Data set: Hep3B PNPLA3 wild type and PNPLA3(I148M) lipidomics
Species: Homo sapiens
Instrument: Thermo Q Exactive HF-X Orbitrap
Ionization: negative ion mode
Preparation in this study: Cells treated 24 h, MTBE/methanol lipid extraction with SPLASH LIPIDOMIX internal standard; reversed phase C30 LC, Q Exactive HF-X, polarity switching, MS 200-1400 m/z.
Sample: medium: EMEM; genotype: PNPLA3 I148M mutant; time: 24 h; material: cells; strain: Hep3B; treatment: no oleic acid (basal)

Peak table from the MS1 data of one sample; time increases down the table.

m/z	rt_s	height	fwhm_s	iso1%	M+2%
1002.5215	802	4.5e4	11	-	-
1025.5572	802	1.2e5	4	46	-
859.5850	802	9.9e4	14	58	-
800.5604	802	7.5e4	12	-	-
873.6699	802	7.2e4	11	-	-
622.5416	802	5.6e4	5	-	-
1269.7498	802	4.8e4	8	-	-
967.5698	803	1.0e5	20	-	-
811.5795	803	1.0e5	18	55	-
1019.5383	803	5.3e4	4	-	-
657.4753	803	5.1e4	16	-	-
271.0161	803	4.8e4	18	-	-
850.5596	803	4.3e4	16	-	-
903.5991	803	3.9e4	15	-	-
862.5983	804	2.2e5	13	44	-
777.6370	804	1.8e5	11	44	-
843.5942	804	1.4e5	21	-	-
878.5889	804	1.1e5	13	33	-
1345.7964	804	7.9e4	6	94	-
822.5276	804	7.2e4	7	68	-
690.5300	804	4.3e4	4	-	-
842.5912	806	1.3e5	17	-	-
842.5331	806	9.9e4	8	-	-
1150.7479	807	2.2e5	8	62	29
877.5819	807	1.0e5	10	-	-
697.4687	808	6.8e4	6	-	-
764.5233	808	4.7e4	13	-	-
1353.8258	809	2.6e5	7	79	35
848.5437	810	7.1e4	11	60	-
629.4816	810	6.5e4	7	-	-
1192.7605	811	4.9e4	5	54	-
1030.7049	811	1.9e5	7	63	26
904.6214	811	1.7e5	6	66	-
1454.8749	811	7.4e4	6	100	51
704.5240	812	1.9e5	9	41	-
339.1999	812	8.0e4	76	-	-
786.6115	812	6.4e4	9	-	-
892.6074	812	4.8e4	7	-	-
860.5615	813	9.5e4	8	46	-
723.4915	813	4.6e4	28	-	-
906.6231	814	2.0e5	14	50	-
462.3228	815	3.9e4	20	-	-
1251.7942	816	1.6e5	7	75	-
1066.6733	816	1.6e5	7	61	18
847.6176	816	8.8e4	18	-	-
655.4969	816	7.8e4	11	59	-
892.5318	816	7.6e4	12	55	-
674.5141	816	5.9e4	8	-	-
611.4896	816	5.2e4	5	-	-
841.6475	817	2.2e5	23	58	-
835.5799	817	4.1e4	23	-	-
539.5056	817	3.9e4	15	-	-
824.5425	818	2.3e5	12	47	-
610.5415	818	8.0e4	6	-	-
992.5825	818	7.5e4	17	-	-
980.5837	818	5.6e4	15	-	-
761.6054	818	3.9e4	9	-	-
912.5959	819	1.9e5	19	-	-
214.1347	819	1.3e5	85	-	-
874.6095	819	7.4e4	7	70	-
474.2863	819	4.3e4	20	-	-
857.5630	819	4.1e4	9	-	-
727.6011	819	3.9e4	43	-	-
860.5433	820	2.2e5	7	55	-
887.5839	820	2.0e5	23	-	-
898.5142	820	1.8e5	7	53	-
941.6119	820	1.4e5	6	43	-
862.5585	820	1.4e5	17	48	-
966.5010	820	9.7e4	10	-	-
568.5319	820	9.5e4	6	47	-
852.5166	820	7.6e4	9	52	-
440.4192	820	6.7e4	49	-	-
951.6148	820	5.6e4	22	-	-
1040.5047	820	4.9e4	12	-	-
1568.1631	820	4.9e4	5	80	-
798.5275	820	3.0e5	10	43	10
904.5307	820	2.6e5	9	64	25
1464.8947	820	1.9e5	7	96	51
1538.1183	820	9.3e4	5	78	42
1542.1450	820	7.9e4	6	89	70
840.6148	820	6.8e4	30	-	-
948.5499	820	6.1e4	24	-	-
681.5119	820	5.6e4	9	-	-
1500.1025	820	4.9e4	5	-	-
1580.1667	820	4.8e4	9	59	-
1563.1191	820	4.2e4	5	-	-
1244.7523	820	4.1e4	5	-	-
913.6001	821	9.9e4	21	-	-
972.5184	821	8.9e4	10	62	-
248.9727	822	1.2e5	41	-	-
768.6200	822	8.9e4	5	-	-
762.3844	822	5.4e4	9	-	-
859.6221	823	1.1e5	15	-	-
950.6094	823	9.0e4	20	-	-
772.5700	823	8.8e4	11	-	-
967.5042	823	4.4e4	11	-	-
1022.5548	823	4.2e4	12	-	-
924.5954	824	2.2e5	22	61	-
954.5682	824	9.7e4	26	-	-
866.5177	824	8.1e4	13	53	-
789.5852	825	1.9e5	17	-	-
808.5766	825	9.6e4	8	-	-
888.5784	825	8.4e4	11	-	-
894.6238	825	8.0e4	13	43	-
486.9969	825	4.7e4	35	-	-
929.6148	825	4.3e4	5	-	-
903.5992	827	2.2e5	6	49	14
955.5693	827	5.0e4	25	-	-
1367.8403	829	1.3e5	6	62	39
1133.7037	829	5.0e4	10	60	-
886.5201	829	7.5e4	7	53	-
1097.8608	829	5.8e4	13	-	-
1329.8055	829	4.2e4	6	82	-
838.5980	830	2.1e5	17	46	-
649.5143	830	1.6e5	34	-	-
818.5364	830	1.4e5	6	38	-
1180.7588	830	9.3e4	8	70	30
288.9365	830	5.3e4	33	-	-
843.6476	830	5.2e4	22	-	-
888.6250	832	3.7e5	9	60	23
212.9789	832	2.8e5	280	-	-
864.6137	832	1.5e5	29	-	-
1014.7113	832	1.4e5	8	55	-
1480.8892	832	1.2e5	7	98	57
1399.8681	832	4.0e4	6	109	-
848.5430	833	1.9e5	7	41	-
841.5796	833	1.6e5	14	-	-
594.5475	833	7.2e4	7	41	-
916.5316	833	5.3e4	8	53	-
962.6788	833	5.1e4	7	54	-
223.0282	833	4.5e4	10	-	-
1438.8793	834	2.7e5	6	80	32
1247.3094	834	5.9e4	8	120	-
891.6821	834	4.1e4	13	-	-
564.5361	835	3.1e5	6	35	10
702.5444	835	1.0e5	16	53	70
1316.2966	835	5.8e4	4	99	64
1218.7343	835	4.7e4	8	68	-
840.5758	836	3.6e5	13	-	-
600.5133	836	2.7e5	7	49	39
866.5896	836	2.2e5	13	52	-
627.5325	836	2.1e5	6	42	-
868.6069	836	1.5e5	19	60	-
865.6188	836	8.9e4	27	-	-
724.5209	836	8.8e4	7	54	-
888.6793	837	4.6e4	6	-	-
1277.8102	838	2.1e5	6	71	34
446.9060	838	4.5e4	25	-	-
870.6232	839	1.9e5	29	-	-
329.0327	839	1.7e5	50	-	-
228.9056	840	1.6e5	16	-	-
1050.6780	840	1.5e5	8	68	33
249.9637	841	2.0e5	52	-	-
271.0161	841	1.6e5	19	-	-
299.9191	841	1.4e5	36	-	-
212.9105	841	1.2e5	25	-	-
316.9479	841	8.9e4	30	-	-
1303.7864	841	8.2e4	6	57	-
224.8800	841	4.6e4	26	-	-
221.8785	841	4.0e4	30	-	-
378.9185	842	7.3e4	35	-	-
220.8772	842	6.2e4	33	-	-
858.5799	842	5.0e4	13	-	-
1341.8251	842	4.8e4	11	80	-
275.0765	842	4.0e4	30	-	-
384.9355	843	1.6e5	17	-	-
929.6148	843	4.4e4	7	80	-
692.5456	843	4.1e4	5	52	-
868.6533	844	2.0e5	7	56	-
829.5807	844	1.1e5	31	-	-
904.6186	844	7.9e4	8	71	-
718.5399	844	7.7e4	8	35	-
822.5947	844	7.1e4	7	-	-
216.8793	844	6.5e4	24	-	-
822.6469	844	4.1e4	7	-	-
862.6084	845	1.8e5	7	46	-
988.6944	845	1.2e5	6	58	-
792.6073	845	1.1e5	23	-	-
232.9864	845	9.3e4	19	-	-
1159.7201	845	5.9e4	11	-	-
430.0693	845	4.2e4	22	-	-
300.0966	846	1.0e5	35	-	-
219.8784	846	5.8e4	23	-	-
250.9646	846	4.5e4	48	-	-
234.9293	846	4.1e4	26	-	-
776.5454	847	2.5e5	22	-	-
753.5772	847	1.4e5	14	57	-
673.4817	847	9.9e4	165	-	-
924.5300	847	9.2e4	7	-	-
766.5868	847	7.0e4	17	-	-
264.9345	847	7.0e4	33	-	-
629.4439	847	5.9e4	11	-	-
242.9945	847	5.1e4	14	-	-
314.1123	847	4.0e4	26	-	-
1291.8260	848	5.8e4	5	-	-
714.5440	848	4.2e4	7	-	-
662.5738	849	2.3e5	6	44	-
730.5652	849	1.6e5	6	46	-
930.5466	849	1.6e5	7	54	16
685.5896	849	1.5e5	14	51	-
735.5827	849	1.4e5	63	-	-
241.9961	849	9.8e4	49	-	-
752.5622	849	9.6e4	6	-	-
918.6160	849	8.5e4	8	34	-
998.5348	849	7.6e4	8	52	-
294.9520	849	5.6e4	29	-	-
825.6350	849	5.0e4	18	-	-
992.5164	849	4.9e4	7	67	-
204.9400	849	4.5e4	33	-	-
859.5847	850	2.2e5	21	44	18
816.6138	850	1.4e5	25	54	-
236.9299	850	7.4e4	46	-	-
912.5757	850	6.6e4	6	61	-
407.1690	850	6.2e4	33	-	-
232.9310	850	4.8e4	37	-	-
768.9403	850	4.3e4	6	-	-
665.6209	850	4.2e4	11	-	-
972.5181	850	1.2e5	7	61	-
966.5012	850	8.8e4	7	67	-
233.9304	850	8.1e4	68	-	-
657.4748	850	7.3e4	20	-	-
852.5188	850	5.9e4	7	73	-
1040.5053	850	5.7e4	7	-	-
737.5814	850	5.3e4	35	53	-
904.5312	851	3.1e5	7	41	-
865.5803	851	1.8e5	7	-	-
898.5140	851	1.6e5	7	53	-
1351.8462	851	8.8e4	7	73	-
750.5310	851	8.4e4	15	-	-
1465.8326	851	7.9e4	5	86	-
1538.1170	851	6.4e4	4	68	-
1034.4876	851	5.6e4	6	-	-
202.9285	851	5.2e4	41	-	-
762.3847	851	5.0e4	5	-	-
774.8019	851	5.0e4	5	-	-
959.5932	851	4.3e4	9	-	-
1564.1299	851	4.2e4	5	-	-
826.5164	851	3.9e4	5	-	-
1095.8534	852	2.1e5	18	79	-
1024.6614	852	1.4e5	6	59	37
811.5816	852	1.1e5	17	-	-
882.5439	852	7.7e4	7	46	-
229.1079	852	4.1e4	16	-	-
462.3226	852	3.9e4	16	-	-
1164.7633	853	2.9e5	7	67	30
777.6342	853	1.8e5	17	46	-
932.6394	853	1.3e5	10	40	-
769.6241	853	1.3e5	11	-	-
934.6548	853	1.2e5	19	63	-
239.1287	853	4.8e4	19	-	-
840.6137	854	2.7e5	14	53	-
897.6324	854	2.3e5	11	51	-
1464.8937	854	9.1e4	6	-	-
842.6321	854	6.7e4	6	-	-
359.0710	854	4.8e4	34	-	-
653.5487	854	4.5e4	5	-	-
844.6063	855	3.6e5	9	48	86
991.6589	855	8.5e4	6	-	-
626.5290	855	6.5e4	4	43	-
1556.1627	855	5.7e4	4	-	-
591.5556	855	5.0e4	4	-	-
896.6391	855	4.7e4	6	-	-
674.4846	855	4.6e4	5	-	-
826.6408	856	2.4e5	10	55	19
1196.7871	856	1.1e5	6	82	-
590.5524	856	7.3e4	7	-	-
894.6284	856	4.5e4	5	-	-
825.5468	856	4.2e4	4	-	-
1036.5699	857	1.2e5	13	-	-
939.6038	857	6.8e4	7	-	-
482.3360	857	4.7e4	11	-	-
1367.8415	858	8.8e4	4	-	-
871.6172	858	3.0e5	14	44	-
847.6066	858	1.3e5	10	-	-
1468.8908	858	7.9e4	5	-	-
537.5255	858	5.3e4	24	-	-
962.5657	859	2.5e5	28	-	-
743.6056	859	1.7e5	11	-	-
906.6236	859	1.0e5	12	54	-
203.0598	859	9.3e4	35	-	-
297.2435	859	5.4e4	7	-	-
965.6425	860	2.8e5	6	48	-
888.5747	860	2.7e5	6	62	-
866.6291	860	1.2e5	15	65	-
1646.2307	860	1.1e5	16	109	-
1261.8138	861	1.3e5	7	66	-
754.6217	861	8.0e4	4	-	-
297.1623	861	4.9e4	18	-	-
496.4818	861	4.9e4	20	-	-
908.6394	862	3.8e5	30	73	-
214.3592	862	1.7e5	27	-	-
799.6094	862	1.6e5	54	-	-
832.5333	862	1.5e5	11	-	-
786.5271	862	1.4e5	12	50	-
1594.1981	862	1.3e5	17	96	55
774.5881	862	1.2e5	14	-	-
688.5891	862	1.1e5	6	-	-
850.5995	862	7.2e4	8	-	-
528.4705	862	6.8e4	9	-	-
900.6460	862	6.8e4	10	-	-
970.5889	862	6.7e4	11	-	-
1098.5391	862	5.3e4	11	-	-
1620.2159	863	2.4e5	17	-	-
832.5155	863	2.2e5	26	-	-
900.5298	863	1.5e5	7	43	-
1622.2200	863	1.3e5	20	-	-
994.5977	863	1.2e5	15	57	-
839.6539	863	1.1e5	18	-	-
647.4660	863	1.0e5	54	-	-
907.5487	863	9.7e4	5	-	-
848.5988	863	6.9e4	11	-	-
942.5691	864	1.3e5	9	53	-
916.6092	864	1.3e5	6	-	-
1265.8100	864	1.2e5	8	71	-
1648.2387	864	9.6e4	11	-	-
511.4734	864	9.3e4	25	-	-
770.9605	864	9.1e4	10	-	-
302.8282	864	7.6e4	26	-	-
666.5103	864	7.5e4	46	-	-
1007.8981	864	7.5e4	14	-	-
510.4974	864	5.6e4	11	-	-
876.5840	865	1.1e5	17	-	-
1584.1858	865	8.2e4	5	108	-
947.5887	865	7.9e4	12	-	-
1031.5558	865	5.3e4	11	-	-
208.4032	865	4.2e4	18	-	-
795.6365	866	3.6e5	13	44	-
214.3555	866	2.0e5	19	-	-
1643.2687	866	1.6e5	9	67	-
906.5458	866	1.3e5	11	-	-
833.0582	866	1.1e5	9	-	-
988.5804	866	1.1e5	21	-	-
206.9723	866	9.9e4	188	-	-
208.1520	866	8.0e4	19	-	-
884.5532	866	7.6e4	9	-	-
824.5831	866	7.0e4	11	-	-
840.6706	866	6.1e4	16	-	-
1558.1780	866	2.4e5	10	96	-
1621.2182	866	2.0e5	19	-	-
709.6472	866	2.0e5	39	-	-
1516.1300	866	1.6e5	7	93	-
1138.7457	866	1.4e5	10	-	-
991.6354	866	7.9e4	16	-	-
985.6165	866	7.3e4	13	-	-
744.1951	867	1.3e5	8	53	-
849.5987	867	1.2e5	29	-	-
662.5736	867	6.6e4	10	-	-
1623.2154	867	6.6e4	10	-	-
924.6501	868	2.7e5	19	-	-
832.7011	868	2.2e5	25	-	-
1506.1471	868	2.0e5	8	86	57
750.5114	868	1.9e5	8	-	-
738.6704	868	1.7e5	12	-	-
744.9159	868	1.7e5	8	-	-
825.6495	868	1.2e5	19	-	-
751.5290	868	1.0e5	10	-	-
833.0388	868	9.4e4	26	-	-
537.5258	868	9.2e4	6	-	-
882.5379	868	8.1e4	9	-	-
486.9973	868	6.8e4	11	-	-
736.5852	868	6.5e4	16	-	-
858.5452	869	2.1e5	8	64	-
836.6190	869	1.7e5	24	-	-
942.5010	869	1.4e5	10	-	-
1555.2143	869	1.3e5	7	88	62
1513.1014	869	1.1e5	6	-	-
727.6483	869	9.1e4	20	-	-
802.5153	869	8.6e4	8	-	-
208.1572	869	7.6e4	19	-	-
344.9791	869	7.4e4	20	-	-
481.3323	870	1.4e5	30	-	-
828.5171	870	1.4e5	7	69	-
1600.1488	870	1.3e5	9	63	-
946.5868	870	1.2e5	24	-	-
647.4662	870	1.1e5	113	-	-
832.1565	870	1.1e5	18	-	-
612.5582	871	1.5e5	6	-	-
920.6450	871	1.1e5	6	-	-
868.6113	871	7.1e4	6	-	-
302.8327	871	6.9e4	9	-	-
1095.8534	872	1.9e5	23	-	-
963.5686	872	1.6e5	12	-	-
832.5336	872	1.3e5	9	-	-
948.5172	872	1.3e5	9	-	-
916.5680	872	1.1e5	24	-	-
778.6367	872	1.0e5	35	-	-
679.5521	872	9.6e4	19	-	-
242.1760	872	5.9e4	12	-	-
888.5741	873	2.5e5	8	51	-
762.5947	873	1.8e5	10	-	-
694.6002	873	1.6e5	7	-	-
1449.8435	873	1.6e5	8	88	-
1335.8514	873	1.1e5	7	-	-
819.5949	873	9.6e4	19	-	-
680.5470	873	7.5e4	4	-	-
829.5973	873	7.4e4	7	-	-
1148.7677	874	1.3e5	7	-	-
910.6443	874	8.9e4	29	-	-
810.5295	874	5.4e4	45	-	-
1262.7585	875	1.5e5	7	61	30
